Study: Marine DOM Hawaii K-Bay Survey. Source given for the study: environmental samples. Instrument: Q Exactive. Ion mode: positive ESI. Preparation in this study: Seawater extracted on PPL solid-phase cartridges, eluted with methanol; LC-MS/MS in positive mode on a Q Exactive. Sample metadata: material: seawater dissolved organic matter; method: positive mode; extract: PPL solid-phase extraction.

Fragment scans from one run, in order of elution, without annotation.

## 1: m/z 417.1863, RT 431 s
m/z | rel. int.
81.0701 | 78
95.0857 | 106
107.0856 | 83
109.1016 | 103
119.0851 | 79
145.1014 | 96
191.1069 | 79
395.0250 | 110
399.1771 | 79
417.1844 | 999

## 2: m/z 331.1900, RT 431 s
m/z | rel. int.
107.0855 | 99
133.1012 | 100
171.1166 | 202
229.1230 | 161
262.1480 | 153
285.1843 | 288
313.1429 | 118
313.1788 | 793
314.1819 | 228
331.1890 | 999

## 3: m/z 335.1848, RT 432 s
m/z | rel. int.
119.0859 | 236
121.1012 | 233
133.1013 | 193
271.1696 | 237
277.9664 | 225
299.1639 | 211
301.1431 | 191
317.1742 | 273
319.1527 | 218
335.1838 | 999

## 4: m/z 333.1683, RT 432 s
m/z | rel. int.
109.1011 | 190
119.0853 | 133
145.1011 | 197
209.1320 | 136
227.1431 | 146
269.1533 | 186
287.1635 | 280
315.1587 | 219
315.1962 | 185
333.1679 | 999

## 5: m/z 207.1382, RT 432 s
m/z | rel. int.
84.9598 | 999
102.9703 | 184
120.9808 | 68
125.9862 | 187
143.9969 | 406
149.0600 | 64
184.9694 | 134

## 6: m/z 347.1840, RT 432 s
m/z | rel. int.
107.0852 | 156
133.1012 | 174
157.1012 | 193
283.1687 | 223
301.1792 | 241
311.1639 | 190
329.1752 | 335
330.1757 | 181
331.1527 | 161
347.1842 | 999

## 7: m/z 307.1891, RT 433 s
m/z | rel. int.
107.0857 | 245
109.0648 | 231
109.1012 | 262
119.0857 | 245
133.1010 | 271
151.0755 | 486
159.1166 | 261
231.1377 | 346
289.1786 | 385
307.1892 | 999

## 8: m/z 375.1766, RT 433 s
m/z | rel. int.
95.0855 | 57
105.0702 | 62
121.1012 | 57
133.1012 | 58
135.0798 | 61
157.1008 | 116
173.1326 | 63
357.1695 | 106
357.2076 | 67
375.1780 | 999

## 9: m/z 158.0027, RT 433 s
m/z | rel. int.
78.9972 | 88
97.0076 | 434
106.9919 | 427
125.0025 | 999
128.9507 | 108
135.9454 | 56
146.9613 | 82
153.9557 | 40

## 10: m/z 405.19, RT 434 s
m/z | rel. int.
95.0855 | 95
109.0647 | 95
119.0855 | 92
159.1172 | 100
253.1585 | 88
325.1792 | 161
343.1902 | 182
371.1849 | 192
387.1789 | 228
405.1856 | 999

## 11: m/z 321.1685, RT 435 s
m/z | rel. int.
121.1010 | 164
145.1011 | 171
157.1013 | 160
159.1169 | 219
161.0965 | 159
257.1540 | 171
261.1472 | 158
275.1641 | 240
303.1581 | 409
321.1679 | 999

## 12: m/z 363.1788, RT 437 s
m/z | rel. int.
90.9766 | 210
149.0236 | 230
271.1692 | 207
299.1642 | 258
301.1796 | 187
317.1750 | 190
329.1749 | 231
345.1686 | 324
347.1862 | 202
363.1781 | 999

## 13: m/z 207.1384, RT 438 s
m/z | rel. int.
84.9598 | 999
102.9702 | 191
120.9808 | 65
125.9862 | 179
143.9967 | 415
149.0598 | 56
184.9693 | 138

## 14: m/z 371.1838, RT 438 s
m/z | rel. int.
95.0855 | 57
105.0699 | 58
124.0872 | 60
133.1008 | 130
179.1065 | 70
319.1545 | 68
331.1507 | 114
331.1872 | 56
337.1635 | 56
371.1840 | 999

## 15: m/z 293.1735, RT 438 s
m/z | rel. int.
81.0700 | 277
109.0647 | 261
159.1170 | 142
161.0960 | 138
229.1589 | 141
231.1385 | 142
247.1697 | 138
275.1640 | 145
277.1424 | 254
293.1732 | 999

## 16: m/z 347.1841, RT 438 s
m/z | rel. int.
121.1010 | 100
133.1010 | 129
159.1173 | 68
283.1703 | 158
301.1797 | 167
311.1638 | 143
329.1397 | 73
329.1724 | 263
330.1738 | 107
347.1842 | 999

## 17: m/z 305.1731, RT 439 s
m/z | rel. int.
109.0649 | 217
159.1169 | 230
171.1167 | 226
201.1273 | 239
219.1747 | 801
227.1435 | 212
259.1686 | 226
287.1278 | 206
287.1637 | 477
305.1730 | 999

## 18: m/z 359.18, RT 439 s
m/z | rel. int.
95.0855 | 77
99.0437 | 61
109.0649 | 66
119.0854 | 59
133.1015 | 77
211.1485 | 63
313.1809 | 67
319.1508 | 77
341.1763 | 122
359.1836 | 999

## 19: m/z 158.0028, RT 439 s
m/z | rel. int.
78.9972 | 94
97.0076 | 392
106.9919 | 411
125.0025 | 999
128.9507 | 112
135.9453 | 53
146.9613 | 85

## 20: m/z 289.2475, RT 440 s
m/z | rel. int.
81.0700 | 50
90.9767 | 266
163.1484 | 49
180.1747 | 107
220.9349 | 73
226.1803 | 999
227.1838 | 198
228.2324 | 60
244.1911 | 52
256.9401 | 55

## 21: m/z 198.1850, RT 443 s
m/z | rel. int.
78.9971 | 40
97.0076 | 144
100.0756 | 53
106.9920 | 506
125.0025 | 999
158.0029 | 540
174.9853 | 71
176.0134 | 310

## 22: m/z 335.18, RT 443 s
m/z | rel. int.
95.0854 | 239
107.0855 | 224
121.1013 | 230
133.1008 | 223
157.1012 | 228
259.1428 | 287
273.1843 | 289
317.1742 | 325
319.1531 | 269
335.1836 | 999

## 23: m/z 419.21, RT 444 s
m/z | rel. int.
81.0703 | 106
90.9765 | 110
95.0857 | 111
109.0649 | 109
135.0804 | 103
159.1167 | 129
187.1119 | 112
401.1941 | 114
402.1938 | 124
419.2053 | 999

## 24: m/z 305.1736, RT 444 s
m/z | rel. int.
109.0648 | 219
143.0858 | 138
157.1007 | 160
171.1167 | 130
201.1276 | 159
229.1235 | 129
245.1533 | 162
259.1687 | 210
287.1635 | 300
305.1733 | 999

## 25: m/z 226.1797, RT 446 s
m/z | rel. int.
81.0700 | 281
83.0857 | 262
95.0856 | 237
97.1012 | 177
107.0855 | 204
121.1012 | 178
163.1482 | 336
180.1747 | 750
181.1781 | 134
226.1803 | 999

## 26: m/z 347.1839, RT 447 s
m/z | rel. int.
131.0857 | 124
135.0800 | 138
159.1164 | 74
255.1746 | 120
269.1546 | 117
283.1695 | 164
301.1799 | 162
311.1634 | 147
329.1743 | 250
347.1838 | 999

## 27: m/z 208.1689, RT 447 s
m/z | rel. int.
84.9598 | 999
102.9703 | 204
120.9808 | 73
125.9862 | 165
143.9968 | 401
149.0599 | 57
184.9693 | 91

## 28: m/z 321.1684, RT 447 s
m/z | rel. int.
119.0853 | 137
121.1011 | 133
133.1011 | 155
243.1381 | 126
257.1536 | 188
275.1639 | 141
285.1478 | 167
303.1584 | 296
305.1749 | 120
321.1676 | 999

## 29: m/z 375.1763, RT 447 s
m/z | rel. int.
107.0855 | 94
119.0858 | 82
145.1013 | 163
241.1209 | 95
329.1749 | 83
335.1477 | 142
339.1584 | 137
357.1691 | 164
357.2069 | 82
375.1772 | 999

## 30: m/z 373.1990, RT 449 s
m/z | rel. int.
81.0699 | 29
95.0855 | 35
107.0857 | 33
123.0807 | 24
131.0856 | 25
145.1012 | 26
173.0965 | 23
333.1673 | 28
355.1907 | 29
373.1989 | 999

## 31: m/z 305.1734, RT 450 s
m/z | rel. int.
95.0854 | 73
145.1008 | 80
159.1171 | 144
199.1476 | 77
229.1221 | 72
245.1532 | 78
259.1697 | 152
287.1631 | 267
288.1658 | 73
305.1724 | 999

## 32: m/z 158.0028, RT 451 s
m/z | rel. int.
78.9972 | 87
97.0076 | 423
106.9919 | 423
125.0025 | 999
128.9507 | 104
135.9453 | 56
146.9612 | 75
153.9558 | 48

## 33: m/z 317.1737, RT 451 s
m/z | rel. int.
95.0857 | 215
123.0802 | 203
133.1013 | 125
145.1016 | 196
157.1013 | 129
171.1170 | 243
197.1321 | 202
211.1484 | 235
299.1632 | 349
317.1738 | 999

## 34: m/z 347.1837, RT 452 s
m/z | rel. int.
95.0492 | 123
109.1013 | 144
119.0856 | 138
173.1179 | 269
283.1683 | 128
301.1790 | 151
311.1637 | 144
329.1746 | 318
330.1738 | 125
347.1837 | 999

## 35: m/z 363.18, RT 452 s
m/z | rel. int.
90.9767 | 256
119.0854 | 197
149.0236 | 227
157.1014 | 199
299.1632 | 310
317.1748 | 215
329.1745 | 252
345.1690 | 333
347.1863 | 350
363.1786 | 999

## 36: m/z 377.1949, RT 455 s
m/z | rel. int.
119.0849 | 166
140.0685 | 195
185.1329 | 194
313.1780 | 199
315.1568 | 197
315.1944 | 121
343.1525 | 130
359.1858 | 299
361.1653 | 320
377.1932 | 999

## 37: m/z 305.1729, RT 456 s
m/z | rel. int.
157.1013 | 86
159.1171 | 71
173.1325 | 65
177.1275 | 85
203.1069 | 69
245.1539 | 71
259.1685 | 114
269.1536 | 70
287.1638 | 143
305.1720 | 999

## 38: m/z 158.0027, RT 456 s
m/z | rel. int.
78.9972 | 92
97.0076 | 419
106.9920 | 427
125.0025 | 999
128.9507 | 113
135.9454 | 57
146.9613 | 79
153.9559 | 42

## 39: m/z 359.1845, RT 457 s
m/z | rel. int.
93.0701 | 72
119.0854 | 61
123.0806 | 89
145.1008 | 73
171.1168 | 67
313.1791 | 62
319.1518 | 87
341.1733 | 99
341.2105 | 143
359.1828 | 999

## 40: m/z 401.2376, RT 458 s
m/z | rel. int.
115.0755 | 248
119.0849 | 55
123.0809 | 49
299.1959 | 200
341.1710 | 50
341.2088 | 999
342.2122 | 316
361.1620 | 68
383.1854 | 59
401.2357 | 880

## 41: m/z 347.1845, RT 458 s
m/z | rel. int.
81.0700 | 81
119.0851 | 176
133.1016 | 72
171.1161 | 76
173.0960 | 127
173.1321 | 76
283.1708 | 115
301.1794 | 135
329.1749 | 282
347.1840 | 999

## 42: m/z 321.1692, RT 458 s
m/z | rel. int.
95.0854 | 161
107.0855 | 167
121.1011 | 173
133.1008 | 236
145.1011 | 165
257.1530 | 180
275.1649 | 155
303.1578 | 316
305.1725 | 190
321.1675 | 999

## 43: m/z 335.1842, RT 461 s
m/z | rel. int.
95.0855 | 296
107.0855 | 268
121.1010 | 232
133.1012 | 245
161.0960 | 220
271.1700 | 255
317.1740 | 345
317.2109 | 232
319.1541 | 300
335.1829 | 999

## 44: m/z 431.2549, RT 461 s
m/z | rel. int.
83.0493 | 116
100.1121 | 999
101.1155 | 84
204.1020 | 399
205.1043 | 67
286.1434 | 217
287.1469 | 58

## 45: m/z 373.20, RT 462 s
m/z | rel. int.
95.0494 | 44
105.0699 | 46
107.0856 | 72
109.0649 | 81
159.0799 | 44
171.1167 | 70
309.1833 | 66
327.1948 | 57
333.1688 | 65
373.1998 | 999

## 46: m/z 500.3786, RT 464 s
m/z | rel. int.
101.0962 | 64
115.0756 | 124
117.0910 | 999
118.0941 | 63
175.1328 | 382
233.1746 | 173
447.3459 | 96

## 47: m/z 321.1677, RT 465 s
m/z | rel. int.
119.0855 | 121
121.1017 | 109
133.1010 | 125
145.1011 | 132
157.1012 | 117
257.1532 | 133
275.1642 | 138
303.1581 | 209
305.1741 | 181
321.1675 | 999

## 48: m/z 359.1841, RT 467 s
m/z | rel. int.
93.0700 | 64
119.0855 | 63
159.1167 | 79
187.1121 | 71
215.1404 | 65
313.1790 | 164
313.2149 | 81
319.1519 | 63
341.1738 | 159
359.1829 | 999

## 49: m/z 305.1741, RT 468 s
m/z | rel. int.
107.0854 | 218
109.1015 | 202
123.0800 | 99
135.0803 | 117
173.1329 | 208
205.1228 | 98
259.1694 | 182
269.1544 | 96
287.1636 | 272
305.1724 | 999

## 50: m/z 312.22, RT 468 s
m/z | rel. int.
81.0700 | 449
95.0854 | 415
109.0645 | 466
109.1010 | 390
148.0866 | 387
189.1126 | 492
189.1275 | 406
249.1472 | 999
267.1366 | 419
288.9249 | 496

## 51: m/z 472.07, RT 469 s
m/z | rel. int.
87.0443 | 49
95.0492 | 44
107.0855 | 54
133.1013 | 45
171.1173 | 42
405.0638 | 388
406.0676 | 58
448.9920 | 44
449.0536 | 999
450.0576 | 306

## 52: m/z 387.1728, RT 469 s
m/z | rel. int.
95.0855 | 20
107.0856 | 16
119.0858 | 20
151.0753 | 14
185.0966 | 15
187.1116 | 15
225.1670 | 15
343.1880 | 14
369.2062 | 24
387.1725 | 999

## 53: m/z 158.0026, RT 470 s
m/z | rel. int.
78.9972 | 89
97.0076 | 402
106.9920 | 409
125.0025 | 999
128.9507 | 99
135.9453 | 53
146.9614 | 72

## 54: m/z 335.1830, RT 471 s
m/z | rel. int.
95.0855 | 222
109.0646 | 181
119.0852 | 212
137.0961 | 195
157.1014 | 180
173.1323 | 190
317.1740 | 253
317.2094 | 201
319.1526 | 231
335.1831 | 999

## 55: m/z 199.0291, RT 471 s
m/z | rel. int.
97.0076 | 165
106.9919 | 474
125.0025 | 999
128.9507 | 432
135.9453 | 147
146.9613 | 306
153.9557 | 104
158.0029 | 524
158.9614 | 140
176.0133 | 300

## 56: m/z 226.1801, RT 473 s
m/z | rel. int.
84.9599 | 149
90.9767 | 999
100.1122 | 103
117.9797 | 52
143.9967 | 77
158.9642 | 78
161.9695 | 58
162.0075 | 232
163.0027 | 52
184.9695 | 89

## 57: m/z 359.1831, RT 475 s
m/z | rel. int.
83.0492 | 73
95.0853 | 74
105.0697 | 64
107.0856 | 106
145.1014 | 73
159.1169 | 69
197.1331 | 69
319.1501 | 73
341.1730 | 75
359.1828 | 999

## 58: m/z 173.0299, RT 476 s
m/z | rel. int.
99.0033 | 109
122.0193 | 625
132.0036 | 190
150.0143 | 999
151.0177 | 43

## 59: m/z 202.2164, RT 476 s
m/z | rel. int.
84.9595 | 21
95.0859 | 26
119.0854 | 25
131.0854 | 22
157.1010 | 42
159.1168 | 28
161.0959 | 48
184.2067 | 31
185.0966 | 39
202.2164 | 999

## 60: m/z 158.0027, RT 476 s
m/z | rel. int.
78.9972 | 96
97.0076 | 415
102.0913 | 89
106.9920 | 415
125.0025 | 999
128.9507 | 112
135.9453 | 61
146.9612 | 77
153.9560 | 45
